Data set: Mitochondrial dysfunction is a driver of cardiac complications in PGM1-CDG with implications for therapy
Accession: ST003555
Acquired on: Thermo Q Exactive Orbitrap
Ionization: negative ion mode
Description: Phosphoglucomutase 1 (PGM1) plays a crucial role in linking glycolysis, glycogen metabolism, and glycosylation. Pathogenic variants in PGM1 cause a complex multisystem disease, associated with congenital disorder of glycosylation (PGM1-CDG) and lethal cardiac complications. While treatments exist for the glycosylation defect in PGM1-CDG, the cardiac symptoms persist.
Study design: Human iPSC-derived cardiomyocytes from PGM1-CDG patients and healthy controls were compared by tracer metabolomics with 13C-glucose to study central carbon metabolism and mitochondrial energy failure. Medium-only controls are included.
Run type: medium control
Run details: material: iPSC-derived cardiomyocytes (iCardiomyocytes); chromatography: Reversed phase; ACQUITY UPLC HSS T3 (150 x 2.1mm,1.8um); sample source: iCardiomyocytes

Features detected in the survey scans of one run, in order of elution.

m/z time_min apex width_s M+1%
398.982 0.96 2.5e6 3 -
467.967 0.96 1.2e6 2 -
400.977 0.96 9.1e5 3 -
385.963 0.96 8.4e5 2 -
576.940 0.96 5.2e5 3 -
198.932 0.96 4.3e5 5 -
112.986 0.96 3.8e5 5 -
276.991 0.96 3.8e5 6 -
658.942 0.96 3.7e5 2 -
466.970 0.96 3.7e5 2 -
481.983 0.97 1.0e7 5 10
399.979 0.97 6.3e6 5 10
480.985 0.97 2.5e6 5 -
563.986 0.97 2.1e6 5 11
562.989 0.97 1.1e6 5 -
482.980 0.97 7.9e5 3 33
644.991 0.97 7.1e5 5 -
726.993 0.97 5.2e5 6 -
305.013 0.97 4.3e5 2 -
209.004 0.98 2.3e6 31 -
645.989 0.98 1.2e6 5 18
727.991 0.98 7.2e5 6 33
809.993 0.98 5.8e5 6 46
808.995 0.98 4.1e5 5 -
127.001 0.99 9.0e6 17 3
291.007 0.99 4.9e6 4 10
497.957 1.00 6.8e5 28 -
619.020 1.01 1.6e6 10 16
455.013 1.02 2.7e6 11 13
797.541 1.02 5.8e5 7 -
674.036 1.02 4.6e5 7 -
251.051 1.02 3.6e5 9 -
373.010 1.03 4.1e6 13 -
701.022 1.03 1.3e6 10 -
920.041 1.03 1.0e6 6 20
783.024 1.03 6.8e5 9 23
155.033 1.03 5.3e5 12 -
537.017 1.04 2.1e6 10 -
127.997 1.04 1.5e6 12 -
169.048 1.04 7.9e5 13 -
838.542 1.04 5.4e5 7 19
1002.041 1.04 5.3e5 5 23
947.026 1.04 5.2e5 8 -
292.002 1.04 3.9e5 10 -
322.994 1.04 3.7e5 9 -
715.038 1.04 1.3e7 7 20
797.039 1.04 8.2e6 7 24
879.041 1.04 4.9e6 7 23
961.042 1.04 3.8e6 7 26
119.035 1.04 3.4e6 28 -
1043.042 1.04 1.7e6 6 23
838.040 1.04 1.2e6 7 23
70.340 1.04 6.6e5 7 -
961.543 1.04 5.8e5 5 169
928.028 1.04 5.6e5 6 34
920.543 1.04 5.2e5 6 -
887.027 1.04 5.1e5 6 56
846.027 1.04 5.0e5 6 51
865.025 1.04 5.0e5 9 32
79.451 1.04 4.7e5 7 -
70.339 1.04 4.0e5 7 -
1010.028 1.04 3.6e5 4 -
283.028 1.05 2.0e6 22 11
447.034 1.05 1.7e6 9 16
365.031 1.05 1.6e6 18 -
895.014 1.05 1.2e6 6 24
756.038 1.05 8.2e5 6 47
829.126 1.05 5.9e5 10 26
223.014 1.05 4.7e5 11 -
879.542 1.05 4.5e5 7 -
649.009 1.06 3.1e6 7 19
731.011 1.06 2.4e6 7 18
813.013 1.06 1.9e6 7 24
747.124 1.06 7.9e5 9 -
805.026 1.06 6.4e5 6 53
969.028 1.06 4.5e5 6 66
485.003 1.07 5.0e6 9 12
320.996 1.07 4.7e6 10 9
567.007 1.07 3.8e6 8 17
977.015 1.07 7.4e5 7 26
529.038 1.07 4.6e5 9 -
374.013 1.07 4.1e5 12 -
470.988 1.07 4.0e5 9 -
388.984 1.07 3.6e5 13 -
403.000 1.08 5.5e6 9 12
501.117 1.08 1.5e6 10 15
583.120 1.08 1.3e6 9 15
665.123 1.08 1.1e6 9 23
173.104 1.09 5.4e6 31 -
255.107 1.09 3.4e6 13 9
337.110 1.09 1.9e6 11 12
419.113 1.09 1.6e6 11 14
145.098 1.09 7.8e5 32 -
627.018 1.09 7.1e5 7 -
141.020 1.10 1.5e6 6 -
131.083 1.10 1.1e6 12 -
238.994 1.10 1.0e6 28 -
227.101 1.10 6.3e5 13 -
156.991 1.11 2.6e6 32 5
709.021 1.11 5.5e5 8 24
463.012 1.13 1.3e6 12 -
545.016 1.13 7.7e5 11 17
381.009 1.14 1.6e6 15 11
236.065 1.15 4.1e5 6 -
217.003 1.16 4.8e6 20 7
299.005 1.16 2.3e6 15 -
116.929 1.17 8.5e6 3 -
317.976 1.17 5.5e6 12 -
316.978 1.17 2.3e6 23 -
201.025 1.17 1.9e6 24 13
318.973 1.18 8.1e5 23 -
303.960 1.18 4.2e5 22 -
467.967 1.19 6.8e5 21 -
400.977 1.19 6.1e5 23 -
318.979 1.20 4.7e5 22 -
385.963 1.20 3.7e5 21 -
398.981 1.21 1.6e6 23 -
116.929 1.22 7.4e6 8 -
478.985 1.31 3.9e5 25 -
127.001 1.33 6.8e6 8 -
396.981 1.33 4.1e5 22 -
232.975 1.37 1.5e6 24 -
116.929 1.41 6.5e6 5 -
317.976 1.41 5.2e6 12 -
314.978 1.41 5.6e5 22 -
145.062 1.47 8.1e6 2 -
377.055 1.48 1.1e6 4 12
141.020 1.48 8.8e5 5 -
343.001 1.48 6.3e5 4 18
459.058 1.48 6.1e5 3 -
213.049 1.49 6.3e6 4 6
186.038 1.49 4.0e6 4 5
260.998 1.49 2.4e6 3 -
295.052 1.49 2.0e6 4 9
113.036 1.49 1.3e6 3 -
156.028 1.49 1.2e6 3 -
114.020 1.49 1.0e6 6 -
268.041 1.49 9.8e5 4 -
258.070 1.49 7.0e5 3 -
350.043 1.49 5.5e5 3 -
285.081 1.49 5.2e5 2 -
74.025 1.49 4.1e5 5 -
199.034 1.49 3.9e5 3 -
104.035 1.50 3.9e6 3 4
299.097 1.50 2.3e6 3 12
272.086 1.50 2.0e6 3 10
473.074 1.50 8.4e5 5 13
381.100 1.50 6.7e5 3 -
354.088 1.50 5.8e5 3 -
463.103 1.50 4.1e5 3 -
429.049 1.50 3.9e5 3 -
131.046 1.51 1.1e7 5 5
313.112 1.51 4.6e6 2 9
309.067 1.51 4.4e6 4 10
127.051 1.51 2.9e6 3 6
284.098 1.51 2.4e6 5 12
391.070 1.51 1.8e6 4 11
395.116 1.51 1.1e6 3 -
477.119 1.51 6.5e5 2 -
146.059 1.51 3.9e5 3 -
481.164 1.51 3.7e5 2 -
130.051 1.52 7.7e6 3 5
212.054 1.52 2.7e6 3 9
128.035 1.52 2.0e6 4 -
294.057 1.52 5.5e5 3 -
489.132 1.52 4.3e5 3 -
113.024 1.53 6.9e6 3 6
298.114 1.53 6.3e6 3 10
118.051 1.53 5.1e6 3 4
310.114 1.53 4.3e6 3 13
200.054 1.53 3.4e6 3 5
403.083 1.53 2.3e6 4 12
286.102 1.53 1.0e6 3 -
85.030 1.53 6.9e5 18 -
282.057 1.53 6.4e5 3 -
407.128 1.53 4.9e5 3 -
441.062 1.53 4.2e5 5 -
95.014 1.53 3.8e5 5 -
359.118 1.54 9.8e6 3 13
321.079 1.54 8.5e6 4 10
89.024 1.54 7.9e6 4 3
119.035 1.54 7.4e6 5 4
161.046 1.54 5.1e6 4 7
101.024 1.54 3.7e6 5 5
143.035 1.54 3.1e6 5 6
71.014 1.54 2.0e6 5 -
131.035 1.54 1.2e6 4 -
149.046 1.54 9.3e5 3 -
261.059 1.54 8.3e5 4 -
353.167 1.54 6.9e5 3 -
337.053 1.54 4.5e5 3 -
501.144 1.54 4.5e5 3 -
307.064 1.54 4.5e5 5 -
441.122 1.54 3.8e5 3 -
225.061 1.55 4.2e6 11 7
87.009 1.55 1.0e6 21 -
377.997 1.55 6.3e5 5 11
476.058 1.55 4.3e5 4 -
460.001 1.55 4.1e5 4 -
221.958 1.56 4.7e5 12 -
401.130 1.57 4.5e5 10 -
154.062 1.58 1.1e6 11 -
207.968 1.59 7.7e5 9 -
114.056 1.60 1.4e7 3 5
294.119 1.60 2.0e6 3 12
196.059 1.60 1.1e6 3 -
291.015 1.60 5.4e5 3 -
290.018 1.60 3.8e5 3 -
221.958 1.61 1.0e6 6 -
249.978 1.62 2.0e6 10 5
116.929 1.63 9.8e6 6 -
156.013 1.63 3.5e6 34 -
246.987 1.63 3.7e5 9 -
239.016 1.64 5.8e6 5 -
115.921 1.64 4.9e6 4 -
247.985 1.65 5.0e5 8 -
269.087 1.65 4.0e5 12 -
255.072 1.66 9.7e5 10 10
261.002 1.66 6.6e5 8 -
267.072 1.67 6.5e5 11 -
254.088 1.67 5.5e5 5 -
299.097 1.67 5.2e5 7 -
356.015 1.67 4.1e5 12 -
115.921 1.68 1.3e7 2 -
130.944 1.68 7.2e6 3 -
239.016 1.68 6.8e6 3 6
119.035 1.68 5.6e6 10 -
284.098 1.68 5.0e6 5 10
215.033 1.68 4.6e6 9 7
311.109 1.68 4.4e6 5 10
359.118 1.68 3.1e6 6 13
310.114 1.68 2.8e6 5 10
262.000 1.68 9.2e5 9 9
295.994 1.68 9.1e5 13 -
271.067 1.68 8.0e5 6 11
242.052 1.68 7.8e5 10 8
294.996 1.68 5.9e5 12 -
272.086 1.68 4.2e5 9 -
476.058 1.68 4.1e5 6 -
89.926 1.68 4.0e5 13 -
355.017 1.68 3.8e5 12 -
131.046 1.69 1.1e7 6 4
130.051 1.69 6.6e6 9 5
298.114 1.69 4.7e6 6 11
118.051 1.69 4.6e6 8 4
104.035 1.69 3.0e6 9 4
146.065 1.69 3.0e6 6 12
127.051 1.69 2.9e6 6 4
158.939 1.69 2.7e6 27 -
367.105 1.69 2.2e6 5 13
113.036 1.69 1.3e6 6 -
114.934 1.69 8.7e5 15 -
175.953 1.69 8.5e5 13 -
366.108 1.69 6.0e5 4 -
212.060 1.69 4.1e5 4 -
278.981 1.69 4.0e5 7 -
100.934 1.70 5.8e6 3 -
277.033 1.70 4.4e5 10 -
116.072 1.71 5.1e6 2 -
296.134 1.73 2.5e6 6 12
128.950 1.73 7.7e5 6 -
311.007 1.73 7.2e5 6 13
338.181 1.73 5.4e5 11 14
100.934 1.74 6.4e6 5 -
132.923 1.74 3.8e6 8 -
116.921 1.74 3.7e6 8 7
99.926 1.74 2.2e6 9 -
113.926 1.74 1.7e6 7 -
131.944 1.74 1.7e6 7 6
101.934 1.74 7.2e5 8 -
116.072 1.75 8.8e6 7 6
117.919 1.75 1.0e6 6 -
174.934 1.75 8.4e5 12 -
328.106 1.75 6.8e5 4 18
133.924 1.75 4.5e5 7 -
158.119 1.76 3.8e6 12 8
121.030 1.76 3.0e6 41 -
122.025 1.76 1.8e6 136 -
198.075 1.76 7.9e5 7 8
160.936 1.76 6.8e5 14 -
174.114 1.76 5.8e5 11 -
159.939 1.76 3.8e5 22 -
283.103 1.77 7.1e5 14 -
223.020 1.77 5.4e5 16 -
99.009 1.77 5.0e5 45 -
145.062 1.78 1.3e7 2 -
94.030 1.78 1.3e6 114 -
116.929 1.80 8.5e6 6 -
119.035 1.83 4.0e6 4 -
148.044 1.91 1.5e6 38 7
293.031 1.91 4.1e5 18 -
232.975 1.96 1.2e6 66 -
263.993 1.96 5.8e5 24 -
236.976 1.98 2.1e6 97 19
291.988 1.98 1.4e6 65 -
240.968 1.98 3.7e5 91 -
191.984 1.98 3.7e5 76 -
411.935 1.99 9.7e5 45 -
116.929 2.00 4.6e6 4 -
410.937 2.00 4.7e5 60 -
412.933 2.02 6.4e5 46 -
369.924 2.02 5.8e5 51 9
119.035 2.03 4.1e6 17 -
211.929 2.03 4.5e5 61 -
141.017 2.11 1.1e7 6 -
116.929 2.12 5.9e6 3 -
156.013 2.12 2.1e6 4 -
370.922 2.12 7.2e5 50 -
249.978 2.13 2.5e6 49 -
116.929 2.15 5.9e6 4 -
116.929 2.24 6.3e6 6 -
207.967 2.26 7.4e5 65 -
130.087 2.27 3.8e6 5 -
141.017 2.33 8.7e6 3 -
116.929 2.35 6.5e6 15 -
119.035 2.35 3.5e6 10 -
119.035 2.42 2.9e6 2 -
130.087 2.43 9.8e6 11 -
116.929 2.44 6.2e6 8 -
155.002 2.44 2.3e6 59 -
156.013 2.45 2.3e6 32 -
119.035 2.47 3.5e6 10 -
116.929 2.56 6.1e6 7 -
121.030 2.59 2.2e6 28 -
119.035 2.66 3.3e6 5 -
116.929 2.67 6.5e6 4 -
307.047 2.68 1.5e6 41 -
212.090 2.68 9.1e5 40 -
116.929 2.74 6.5e6 5 -
119.035 2.74 4.1e6 42 -
121.030 2.74 2.1e6 56 -
306.049 2.74 7.4e5 34 -
249.978 2.75 1.8e6 33 -
131.091 2.76 1.3e6 23 3
141.017 2.82 8.4e6 3 -
116.929 2.87 6.5e6 7 -
180.067 2.88 2.1e6 56 9
141.017 2.97 9.9e6 4 -
116.929 2.97 7.1e6 9 -
130.087 2.99 1.3e7 2 -
116.929 3.07 6.8e6 4 -
156.013 3.08 2.2e6 29 -
155.002 3.17 2.5e6 35 -
116.929 3.19 6.4e6 4 -
94.030 3.25 1.1e6 63 -
116.929 3.30 7.0e6 5 -
141.017 3.35 8.8e6 3 -
116.929 3.37 7.7e6 8 -
115.921 3.37 3.2e6 22 -
155.002 3.37 2.5e6 21 -
115.921 3.42 3.1e6 3 -
116.929 3.47 7.5e6 5 -
115.921 3.48 3.0e6 6 -
141.017 3.54 9.1e6 8 -
122.025 3.55 1.4e6 23 -
116.929 3.56 8.0e6 8 -
156.013 3.61 2.3e6 26 -
141.017 3.62 1.0e7 7 -
116.929 3.63 8.5e6 4 -
119.035 3.68 4.0e6 21 -
155.002 3.69 2.6e6 7 -
141.017 3.75 1.0e7 6 -
116.929 3.75 7.3e6 4 -
115.921 3.78 3.2e6 42 -
122.025 3.79 1.2e6 5 -
141.017 3.89 1.1e7 11 -
121.030 3.89 1.8e6 13 -
119.035 3.89 4.0e6 12 -
156.013 3.91 2.4e6 13 -
122.025 3.94 1.3e6 7 -
119.035 3.96 3.1e6 4 -
116.929 3.98 7.3e6 4 -
121.030 4.03 1.7e6 13 -
116.929 4.04 8.3e6 6 -
116.929 4.08 7.8e6 4 -
141.017 4.11 1.1e7 7 -
119.035 4.11 3.8e6 8 -
156.013 4.13 2.4e6 11 -
141.017 4.15 9.6e6 4 -
155.002 4.17 2.7e6 14 -
156.013 4.18 2.5e6 10 -
119.035 4.21 3.5e6 3 -
121.030 4.21 1.7e6 8 -
141.017 4.24 9.3e6 2 -
141.017 4.28 1.2e7 5 -
119.035 4.28 3.6e6 5 -
155.002 4.28 2.9e6 8 -
116.929 4.32 7.5e6 5 -
119.035 4.34 3.7e6 2 -
156.013 4.34 2.6e6 5 -
121.030 4.34 1.7e6 5 -
141.017 4.45 1.1e7 9 -
156.103 4.53 2.1e6 35 -
119.035 4.54 3.9e6 15 -
155.002 4.54 2.9e6 18 -
114.056 4.54 2.0e6 114 -
156.013 4.55 2.6e6 13 -
121.030 4.56 1.7e6 13 -
141.017 4.57 1.2e7 5 -
114.056 4.61 1.9e6 2 -
